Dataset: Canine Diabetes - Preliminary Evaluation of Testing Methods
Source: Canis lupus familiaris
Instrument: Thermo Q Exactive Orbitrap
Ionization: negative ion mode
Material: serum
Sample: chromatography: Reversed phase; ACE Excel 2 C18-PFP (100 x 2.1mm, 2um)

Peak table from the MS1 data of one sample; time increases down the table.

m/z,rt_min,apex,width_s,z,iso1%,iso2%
176.0717,8.42,3.4e5,3,1,11,-
132.0818,8.42,1.8e5,3,1,11,-
202.1088,8.42,3.8e5,2,1,10,-
243.9744,8.43,3.1e5,3,-,-,-
217.1076,8.43,1.5e5,2,1,11,-
164.0717,8.43,1.3e5,2,-,-,-
207.0774,8.43,2.6e5,2,1,10,-
302.1144,8.44,7.4e5,2,1,17,-
402.0153,8.44,2.0e5,4,-,-,-
307.0759,8.44,1.2e5,1,-,-,-
507.1922,8.44,1.0e5,2,-,-,-
335.0314,8.45,1.3e5,3,-,-,-
162.0593,8.45,1.2e5,2,-,-,-
273.0609,8.45,4.9e5,3,-,-,-
658.1887,8.45,1.8e5,2,1,30,13
324.0292,8.45,1.3e5,2,-,-,-
71.0126,8.45,1.1e5,2,-,-,-
499.0419,8.45,1.1e5,2,-,-,-
101.9773,8.45,9.1e4,2,-,-,-
302.0466,8.45,4.1e5,2,-,-,-
220.0649,8.45,3.2e5,3,-,-,-
652.1718,8.45,2.5e5,2,1,35,25
499.1172,8.45,1.8e5,2,-,-,-
117.0247,8.45,9.2e4,2,-,-,-
493.1000,8.45,4.2e5,2,1,22,14
204.3736,8.45,2.8e5,2,-,-,-
274.0512,8.45,1.9e5,3,-,-,-
203.7711,8.45,1.4e5,1,-,-,-
318.0637,8.45,1.2e5,2,-,-,-
329.9424,8.46,6.5e5,2,1,14,69
264.0249,8.46,2.9e5,3,1,12,-
316.0472,8.46,1.8e5,2,-,-,-
350.0005,8.46,1.4e5,3,-,-,-
561.0876,8.46,9.3e4,2,-,-,-
303.9952,8.46,1.1e5,3,-,-,-
203.7613,8.46,1.8e5,2,-,-,-
318.1014,8.46,9.4e4,2,-,-,-
279.0176,8.47,4.7e5,3,1,12,-
340.0446,8.47,4.1e5,4,-,-,-
289.0472,8.47,1.6e5,4,-,-,-
